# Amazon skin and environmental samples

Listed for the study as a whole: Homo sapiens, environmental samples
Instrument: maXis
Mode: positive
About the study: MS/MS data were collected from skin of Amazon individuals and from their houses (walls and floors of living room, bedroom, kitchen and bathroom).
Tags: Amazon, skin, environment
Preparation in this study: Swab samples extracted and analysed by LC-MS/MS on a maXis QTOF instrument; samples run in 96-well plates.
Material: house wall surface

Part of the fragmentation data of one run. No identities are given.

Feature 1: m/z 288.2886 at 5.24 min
strong (>30%): 288.2872
medium (5-30%): 86.0968 95.0862 95.9547 97.0994 109.1015 123.1141 125.1027 125.1341 133.0781 141.0491 148.0885 150.0936 151.0817 159.0453 161.1277 165.0967 175.1122 176.0976 183.1368 184.1309 189.1720 200.1469 201.1213 211.2087 217.1964 227.1231 240.1864 251.1990 269.1410 269.1783 269.2213 270.1727 271.1703 271.2161 286.3247

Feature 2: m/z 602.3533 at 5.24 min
strong (>30%): 109.0995 117.0897 162.1214 163.1112 170.1185 174.1166 175.1305 182.1168 183.1180 189.1133 208.1342 225.1231 227.1288 261.1098 267.1531 283.1645 284.1534 306.1758 323.1695 341.1933 351.1990 359.2054 387.2318 401.2219 445.2474 451.2975 483.3680 566.3416 567.3259 581.3306 587.3412 598.8872 599.2894 600.3217 600.4459 602.3443

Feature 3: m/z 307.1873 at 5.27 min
strong (>30%): 107.0656 111.1168 137.0614 165.1299 174.1402 177.1200 183.1718 193.1190 220.0677 262.1914 271.2063 289.1802 289.2151 291.1396 291.2460 305.1307 307.1844
medium (5-30%): 90.0615 135.1172 139.1149 144.0685 147.0813 147.1175 153.0897 165.0908 185.1332 189.1255 193.0914 198.1325 200.0710 233.1004 236.0815 238.1019 259.2018 267.0966 291.1932

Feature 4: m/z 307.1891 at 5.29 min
strong (>30%): 85.1016 95.0847 98.0675 99.1158 107.0512 107.0841 109.0288 109.1015 124.0755 125.0941 135.0808 147.1198 149.0553 161.1381 163.0796 167.1876 179.1006 183.1724 193.1200 195.1216 198.9139 201.0422 212.1371 217.1205 217.1585 228.1188 244.0624 272.1990 273.1786 289.1764 289.2182 291.2468 297.6914 298.1238 307.1873
medium (5-30%): 169.0850

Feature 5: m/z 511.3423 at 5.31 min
strong (>30%): 87.0415 95.0504 115.0744 117.0905 125.0947 155.1033 175.1247 212.1354 221.1501 227.1354 233.1695 291.2066 309.2313 349.2245 369.2389 509.3220
medium (5-30%): 97.0625 107.0859 130.0950 143.0750 153.0920 161.0976 167.1053 171.1389 173.1157 195.1354 199.1321 205.1731 243.1451 265.1342 267.1627 273.1805 359.2262 426.2257 461.2895 473.2771

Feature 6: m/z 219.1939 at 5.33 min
strong (>30%): 89.0582 107.0681
medium (5-30%): 87.0419 108.0738 157.1588 158.0788 159.1203 164.0559 165.0556 172.0918 174.0849 175.0778 178.1028 182.0754 183.1390 219.1950
weak (<5%): 136.8518

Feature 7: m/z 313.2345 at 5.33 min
strong (>30%): 97.0640 99.0812 107.0849 109.0995 111.0794 119.0835 121.0994 123.1238 133.0646 133.0847 133.0988 139.1111 144.1066 147.0836 155.1042 163.1536 165.1246 167.1088 167.1413 179.1125 181.1243 195.1359 207.1914 226.0784 269.2498 276.2010 278.2186 279.2270 279.2502 293.2044 295.2242 297.2099 301.0589 311.1164 311.2171 313.2342

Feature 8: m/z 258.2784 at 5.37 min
strong (>30%): 258.2796
medium (5-30%): 123.0788 171.1153 240.1340
weak (<5%): 89.0568 91.0586 91.0946 105.0672 109.0641 111.0476 122.1014 125.0941 138.0967 138.1365 142.1231 145.0102 147.1126 149.1282 150.1326 153.0872 154.1320 182.0863 197.1152 197.1849 201.1636 213.0793 213.2302 221.1140 221.1909 223.1348 239.0907 240.1062 240.2326 241.1702

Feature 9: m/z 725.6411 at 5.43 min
strong (>30%): 230.2472 459.4870
medium (5-30%): 228.2652 231.2493 460.4906

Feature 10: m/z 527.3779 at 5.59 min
strong (>30%): 89.0593 95.0856 105.0699 117.0921 125.0959 133.0853 134.0869 175.1290 177.1101 201.1821 221.1401 230.2458 239.1443 245.2092 309.1914 527.3721
medium (5-30%): 87.0458 90.0616 109.1019 125.0564 143.1101 151.1102 153.0922 181.1266 183.1369 185.1495 216.1843 229.1402 237.1703 293.2073 339.1960 355.2137 415.2141 509.3082 511.3392 525.2906

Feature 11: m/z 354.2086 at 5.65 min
strong (>30%): 313.1831 331.1939
medium (5-30%): 91.0526 105.0677 159.0125 171.0113 184.0776 259.2176 295.1709 314.1854 315.1806 332.1920 333.1871
weak (<5%): 119.0898 199.0404 291.1933 337.2298

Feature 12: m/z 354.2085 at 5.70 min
strong (>30%): 313.1836 331.1934
medium (5-30%): 91.0537 151.0719 159.0102 167.1072 171.0087 185.0237 213.0607 295.1694 314.1873 315.1861 317.2106 332.1969 333.1877 352.2417 354.2101
weak (<5%): 105.0680 107.0871 109.1013 113.0955 123.1194 151.0230 173.1080 195.0540 197.1766 201.1494 275.1329 308.1828 337.2587

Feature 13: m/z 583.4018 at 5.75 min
strong (>30%): 101.0585
medium (5-30%): 95.0842 102.0635 117.0879 127.1145 133.0855 135.1165 159.0959 167.1120 171.0997 175.1369 201.1183 211.1595 217.1415 221.1583 233.1715 243.1649 251.0630 251.1701 275.1814 276.1924 279.2537 330.1964 339.2523 385.2673 395.2429 397.2231 423.2389 425.7623 523.3064 565.4119 567.3301 567.3687 568.3334 580.3553 581.3301

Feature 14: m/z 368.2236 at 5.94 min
strong (>30%): 327.1976 345.2088
medium (5-30%): 91.0527 112.0766 159.0098 171.0129 185.0278 269.2031 277.2163 309.1909 327.2515 328.1999 329.1949 331.2701 346.2109 351.2551
weak (<5%): 93.0702 99.0446 173.1290 179.1447 235.1326 271.1344 333.2398 349.2772 366.2636

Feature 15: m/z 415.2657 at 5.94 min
strong (>30%): 415.2660
medium (5-30%): 95.0843 119.0836 127.0788 160.0955 185.0769 319.2802 332.3004 395.2837 396.3091 398.3180 413.3347
weak (<5%): 82.0718 103.0737 109.1040 125.0653 139.0775 154.9328 164.1580 173.0872 189.1092 235.2057 237.1244 253.2166 255.0608 258.2785 281.2343 285.1856 294.1111 298.2271 341.1765 355.2773 361.2568 380.2657 400.2869 413.2857

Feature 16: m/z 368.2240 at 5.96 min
strong (>30%): 327.1996 328.1989 345.2073
medium (5-30%): 91.0535 92.0561 131.0880 135.1156 139.1159 159.0113 159.1156 171.0101 179.1454 199.0430 277.2123 293.2087 309.1825 333.2386 346.2121 347.2052 351.2499
weak (<5%): 98.1070 123.0811 123.1141 137.1010 161.1367 165.0354 167.0146 177.1228 193.1617 199.1571 244.1186 278.2232 306.2343 329.1928 335.0896 349.1790

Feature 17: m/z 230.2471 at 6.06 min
strong (>30%): 172.0965 230.2467
medium (5-30%): 130.0883 139.1102 145.0989 147.0741 155.1060 171.0711 173.1368 198.1017 203.1394 208.1112 212.2305 213.1519 214.1399
weak (<5%): 197.0789

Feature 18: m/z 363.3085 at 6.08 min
strong (>30%): 81.0663 85.0980 89.0564 95.0862 109.0704 113.0955 124.0822 125.0947 126.0253 133.1064 143.1108 149.1331 155.0961 159.1155 165.1273 173.0923 177.1685 193.1069 195.1231 199.1777 200.1863 205.1619 209.1306 210.1958 226.2491 233.0761 245.1478 248.1734 251.2081 271.2259 296.9888 301.2111 312.0305 326.3032 361.2188 363.3075

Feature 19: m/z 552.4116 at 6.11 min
strong (>30%): 101.0574 102.0609 111.0875 117.0902 125.0608 129.0926 137.1383 141.0886 141.1614 143.1096 165.0925 185.1667 193.1274 195.1468 199.1819 201.1580 209.1568 221.1504 227.1382 227.1736 237.1336 271.2031 291.1930 326.2404 340.2520 348.2301 371.2172 394.2893 439.3246 470.2965 521.2941 524.4261 536.3489 549.2565 550.3378 552.4148

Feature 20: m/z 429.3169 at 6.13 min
strong (>30%): 429.3181
medium (5-30%): 97.0974 106.0744 108.0870 117.0536 121.1040 129.0558 135.0462 135.1167 137.1336 147.1191 161.1357 181.1192 187.1485 215.1244 237.1580 243.2124 263.1847 277.2144 287.1885 297.1622 299.2373 306.2698 367.1429 368.2888 395.3042 412.3054 418.2235 427.3111
weak (<5%): 97.0250 117.0924 120.1040 154.0925 237.1366 243.1194 264.2386

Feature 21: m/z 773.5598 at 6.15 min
strong (>30%): 117.0894 133.0875 175.1316 233.1745 407.2920 773.5613
medium (5-30%): 87.0439 115.0756 118.0950 155.1110 177.1085 202.9587 215.1040 227.1262 273.2476 291.2166 292.2184 313.2278 333.0999 349.2622 365.1457 366.1477 383.1568 419.1862 445.2251 465.3356 573.3440 581.4242 599.8643 601.2820 602.0184 689.4074 727.3425 736.4438 737.4165 770.4744

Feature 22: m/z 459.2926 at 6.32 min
strong (>30%): 459.2918
medium (5-30%): 105.0704 111.1139 117.0914 118.0949 133.1023 135.1029 173.1263 179.1420 183.0669 197.1309 242.1253 263.1667 269.2389 291.2167 433.1912 441.2899 457.2876 457.3168 457.3471
weak (<5%): 89.0580 95.0823 107.0878 125.0986 161.0979 169.1161 191.1790 209.1623 247.1760 287.1732 319.2003 353.3313 402.2867 438.2499 443.4134 449.3148

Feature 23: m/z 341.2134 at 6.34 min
strong (>30%): 341.2141
medium (5-30%): 85.0669 86.1042 91.0524 95.0862 97.1017 105.0687 111.1168 117.0795 125.0959 131.0857 133.0873 149.1331 159.0073 163.0239 165.0303 169.1394 171.0098 181.1192 183.1368 185.0232 195.0551 199.0477 203.0403 213.0609 217.1617 225.1828 265.1022 281.2509 293.1469 322.2160 323.2580 325.2732 326.2792 331.1936 339.2512

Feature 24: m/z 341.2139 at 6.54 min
strong (>30%): 95.0832 125.0941 185.0216 277.2153 301.1384 321.2426 322.2426 324.2924 339.2896 341.2162
medium (5-30%): 81.0681 83.0838 91.0525 109.1004 130.0774 135.0763 159.0102 163.1483 171.0104 172.1207 187.1485 199.0429 205.1578 207.2117 226.1385 231.0698 249.1484 254.2264 298.2797 302.1444 313.1927 322.2802 323.2518 325.2758 339.2538 339.3354

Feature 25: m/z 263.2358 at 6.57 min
strong (>30%): 95.0881 105.0469 107.0877 108.0863 113.1314 146.1064 147.0813 181.1539 199.9809 201.1832 220.1159 245.2280 248.1420 263.2334
medium (5-30%): 96.0872 148.0691 151.1501 155.1406 163.0593 163.1380 177.0856 187.1430 189.1091 192.0816 219.1848 221.1199 241.0066 245.1881 246.1853 247.2189

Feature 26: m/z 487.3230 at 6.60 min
strong (>30%): 487.3232
medium (5-30%): 175.1302 212.1431 485.3114 485.3305
weak (<5%): 102.0648 115.0731 118.0905 123.0787 125.0985 131.0765 143.1036 149.1330 153.0983 161.1250 173.1367 177.1050 178.1056 183.1017 217.1472 227.2085 233.0760 233.1857 250.1503 294.2063 299.1958 299.2508 301.1408 397.2686 443.3265 451.3192 471.3365 484.3789 484.4433 485.4072 485.7859

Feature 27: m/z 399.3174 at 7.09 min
strong (>30%): 87.0477 93.0715 95.0861 109.0993 111.0436 121.0625 123.1176 127.0401 133.0977 137.0941 141.0540 151.1479 153.0905 163.1466 166.1683 175.1481 191.1789 195.1353 199.0775 203.1825 205.1927 222.1799 223.1620 239.2417 271.2295 301.2839 315.3090 333.2073 363.3383 377.2364 380.3242 383.2850 383.3271 385.2943 397.3301 397.4023

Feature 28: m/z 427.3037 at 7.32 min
strong (>30%): 427.3031
medium (5-30%): 409.3083 425.2859
weak (<5%): 89.0619 111.1146 121.1049 125.1030 125.1333 135.1224 143.0823 145.1276 155.0886 157.1042 173.0970 185.1331 191.1098 197.1319 199.1103 210.1150 218.1940 247.2445 267.1730 267.2695 283.1678 283.2748 308.1130 321.1746 328.2427 347.7144 393.3007 393.3441 407.3431 410.3131 411.3105 411.3587 425.3532

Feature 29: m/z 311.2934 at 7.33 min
strong (>30%): 85.0971 86.1023 93.0749 107.0830 109.0988 113.0975 115.0724 135.1158 137.1289 139.1143 149.1309 153.1157 153.1330 157.1155 163.1440 167.1131 167.1374 169.1962 171.1153 177.1632 191.1789 213.1845 219.2172 227.2459 230.1322 241.2165 255.2355 257.1541 263.2376 275.2737 293.2159 293.2824 294.2833 295.2269 295.2508 309.1713

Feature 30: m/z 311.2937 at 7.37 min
strong (>30%): 82.0735 85.0998 97.0973 99.1197 109.0994 111.0873 111.1146 123.1162 125.0940 125.1318 127.1504 129.0879 133.1032 139.1104 140.1179 149.1354 153.1277 163.0060 181.1622 185.1523 191.1788 195.2160 197.1402 199.1692 227.2428 237.0047 241.1485 270.3130 275.2020 275.2724 291.1656 293.1807 293.2236 293.2873 294.2852 309.2865

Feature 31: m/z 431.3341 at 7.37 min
strong (>30%): 96.0949 107.0853 109.1002 111.0508 124.0378 129.0540 133.0953 135.0854 143.1060 147.0651 151.1549 159.1186 173.1326 180.1838 183.1116 189.1582 213.1604 225.1707 241.1578 256.1762 257.2103 267.2658 268.2707 283.1978 285.1843 290.1521 306.2661 379.2942 386.3020 395.2191 395.3517 411.3638 413.3244 413.3751 414.3761 429.3236

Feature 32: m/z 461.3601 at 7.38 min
strong (>30%): 121.0995 153.0906 415.3576 441.3757 443.3466 461.3585
medium (5-30%): 83.0834 89.0607 95.0828 100.0880 101.0750 108.0863 109.0981 133.0842 133.1065 135.0745 137.1311 141.1270 171.0788 193.1300 199.1467 210.1466 221.1387 225.0432 275.2679 285.2434 379.3471 385.3042 397.3375 399.3680 416.3625 425.3389 428.3588 442.3634 444.3527 445.3253

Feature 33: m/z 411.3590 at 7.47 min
strong (>30%): 123.1222 159.1119 393.3461 411.3610
medium (5-30%): 100.0503 111.0811 124.1199 125.1308 135.0809 139.1079 153.0823 161.0958 163.1520 169.1239 172.0659 173.0960 185.0818 196.1144 207.1201 228.1550 240.1509 255.1496 255.2073 268.1927 271.2045 272.2058 275.2725 277.2144 377.3104 378.3102 393.3955 394.3289 395.2866 395.3236 395.3652 409.2140

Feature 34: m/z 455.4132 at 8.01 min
strong (>30%): 455.4138
medium (5-30%): 133.1090 437.4156 453.3984
weak (<5%): 80.0736 89.0740 95.1045 99.0517 102.0844 109.1200 119.1088 135.1388 143.1093 145.1244 146.1220 151.1810 155.1203 157.1302 161.1685 163.1762 177.1407 193.1551 195.1565 202.1961 229.2475 295.3154 309.3114 339.3620 357.2970 358.4070 415.4295 417.4420 419.3934 419.4593 435.4144 439.4301

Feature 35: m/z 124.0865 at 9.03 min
strong (>30%): 124.0865
weak (<5%): 107.0584

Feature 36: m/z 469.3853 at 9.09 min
strong (>30%): 467.3707 469.3853
medium (5-30%): 466.5355 467.5387
weak (<5%): 103.0797 109.1058 111.1148 128.0669 136.1205 139.0775 139.1456 147.1188 185.1712 225.1054 254.0997 265.1023 299.2547 303.2678 373.3348 415.2853 427.3589 466.3772 467.2320

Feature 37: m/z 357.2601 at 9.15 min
strong (>30%): 357.2606
medium (5-30%): 355.2811
weak (<5%): 127.0564 191.1130 201.0988 282.8168 305.2478 312.1746 315.2346 338.3290 339.3391 341.2278 346.7144 353.1295 355.1825 355.3335

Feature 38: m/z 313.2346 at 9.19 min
strong (>30%): 313.2346
weak (<5%): 136.1183 156.1032 165.0893 169.0854 174.9942 181.0847 204.1526 218.2033 235.1694 236.1186 243.0949 243.1352 245.9925 247.1694 254.0968 255.0453 264.1097 264.9084 271.1544 293.1848 293.2087 295.1804 295.2309 309.0076 311.2098 311.2589

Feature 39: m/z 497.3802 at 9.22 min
strong (>30%): 497.3806
medium (5-30%): 494.5640 495.5668
weak (<5%): 97.1000 133.0850 135.1156 147.1151 152.8488 160.0574 177.1121 186.1137 195.1690 227.2025 228.2031 254.0952 265.1443 267.1586 268.1667 270.3149 272.1566 272.3338 281.1375 295.3193 298.2476 299.2545 338.3363 341.2425 423.1657 433.3980 459.3179 463.4191 478.4586 494.3860 494.8478 495.3857 495.3982

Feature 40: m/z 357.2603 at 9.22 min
strong (>30%): 357.2608
medium (5-30%): 355.2822
weak (<5%): 125.0964 139.1056 167.1749 176.0950 207.0486 219.1025 254.1376 263.1764 281.1308 283.0876 314.1130 315.0898 318.0080 337.1927 338.3351 340.2479 353.7649 354.1801 355.7420
